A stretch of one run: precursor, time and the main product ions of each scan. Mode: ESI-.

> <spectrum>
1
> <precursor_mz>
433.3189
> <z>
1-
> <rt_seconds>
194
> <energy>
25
mz & Relative intensity \\
174.956 & 999 \\
214.905 & 990 \\
86.907 & 784 \\
287.158 & 736 \\
381.986 & 683 \\
279.004 & 644 \\
242.226 & 618 \\
$$$$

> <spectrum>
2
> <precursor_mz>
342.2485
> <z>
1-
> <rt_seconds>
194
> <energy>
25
mz & Relative intensity \\
206.916 & 999 \\
138.928 & 983 \\
215.165 & 981 \\
82.879 & 570 \\
$$$$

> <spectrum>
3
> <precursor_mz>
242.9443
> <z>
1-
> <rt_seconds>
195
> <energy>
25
mz & Relative intensity \\
174.956 & 999 \\
146.961 & 254 \\
148.957 & 14 \\
$$$$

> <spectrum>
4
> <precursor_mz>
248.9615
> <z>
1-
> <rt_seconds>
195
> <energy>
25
mz & Relative intensity \\
112.985 & 999 \\
180.912 & 159 \\
180.924 & 89 \\
180.973 & 29 \\
136.910 & 15 \\
220.915 & 13 \\
198.923 & 12 \\
136.932 & 10 \\
$$$$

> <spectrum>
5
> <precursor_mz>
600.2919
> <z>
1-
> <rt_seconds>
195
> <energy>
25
mz & Relative intensity \\
464.317 & 999 \\
215.044 & 164 \\
174.956 & 129 \\
532.296 & 105 \\
335.300 & 91 \\
191.948 & 86 \\
112.985 & 82 \\
396.360 & 76 \\
$$$$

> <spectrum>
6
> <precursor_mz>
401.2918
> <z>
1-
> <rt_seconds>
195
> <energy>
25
mz & Relative intensity \\
331.111 & 999 \\
112.985 & 779 \\
357.088 & 763 \\
214.088 & 554 \\
313.098 & 507 \\
129.975 & 270 \\
135.843 & 167 \\
393.857 & 166 \\
248.957 & 165 \\
349.674 & 150 \\
$$$$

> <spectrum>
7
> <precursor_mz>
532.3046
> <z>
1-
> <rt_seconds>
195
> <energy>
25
mz & Relative intensity \\
464.317 & 999 \\
335.297 & 282 \\
196.038 & 155 \\
174.956 & 40 \\
191.947 & 40 \\
140.011 & 35 \\
78.958 & 33 \\
217.046 & 25 \\
396.838 & 23 \\
267.270 & 23 \\
124.129 & 18 \\
368.229 & 17 \\
102.938 & 17 \\
$$$$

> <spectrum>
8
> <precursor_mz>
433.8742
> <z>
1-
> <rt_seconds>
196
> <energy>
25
mz & Relative intensity \\
174.956 & 999 \\
216.535 & 417 \\
216.513 & 278 \\
157.054 & 259 \\
88.168 & 231 \\
408.622 & 229 \\
181.168 & 223 \\
92.740 & 203 \\
$$$$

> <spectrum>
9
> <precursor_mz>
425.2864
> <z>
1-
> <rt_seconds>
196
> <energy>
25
mz & Relative intensity \\
391.300 & 999 \\
347.310 & 741 \\
174.956 & 625 \\
288.938 & 616 \\
158.978 & 318 \\
112.985 & 225 \\
164.928 & 194 \\
425.287 & 180 \\
126.076 & 141 \\
168.170 & 141 \\
$$$$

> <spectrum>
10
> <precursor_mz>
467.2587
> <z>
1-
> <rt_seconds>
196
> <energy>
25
mz & Relative intensity \\
262.938 & 999 \\
365.283 & 804 \\
174.956 & 478 \\
421.242 & 461 \\
399.271 & 453 \\
296.061 & 330 \\
255.249 & 288 \\
78.958 & 273 \\
219.878 & 243 \\
$$$$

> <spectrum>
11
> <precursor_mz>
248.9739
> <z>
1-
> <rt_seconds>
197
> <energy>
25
mz & Relative intensity \\
112.985 & 999 \\
248.974 & 987 \\
180.912 & 152 \\
180.924 & 76 \\
213.985 & 25 \\
180.973 & 21 \\
136.909 & 20 \\
220.915 & 14 \\
136.932 & 12 \\
198.922 & 12 \\
$$$$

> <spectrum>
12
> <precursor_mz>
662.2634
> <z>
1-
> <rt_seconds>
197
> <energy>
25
mz & Relative intensity \\
548.267 & 999 \\
594.272 & 493 \\
214.828 & 209 \\
174.956 & 196 \\
112.986 & 165 \\
616.255 & 164 \\
164.927 & 142 \\
223.965 & 134 \\
214.849 & 133 \\
287.190 & 125 \\
224.216 & 124 \\
190.004 & 123 \\
304.918 & 123 \\
457.882 & 118 \\
308.896 & 114 \\
108.098 & 108 \\
85.948 & 104 \\
$$$$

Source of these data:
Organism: Homo sapiens
Mass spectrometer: ABI Sciex 6600 TripleTOF
Sample: material: Cultured cells; strain: PLC/PRF/5 (PLC) hepatocellular carcinoma cell line; genotype: circLARP2 knockout; chromatography: HILIC; ACQUITY UPLC BEH Amide (100 x 2.1mm,1.7um)
Dataset: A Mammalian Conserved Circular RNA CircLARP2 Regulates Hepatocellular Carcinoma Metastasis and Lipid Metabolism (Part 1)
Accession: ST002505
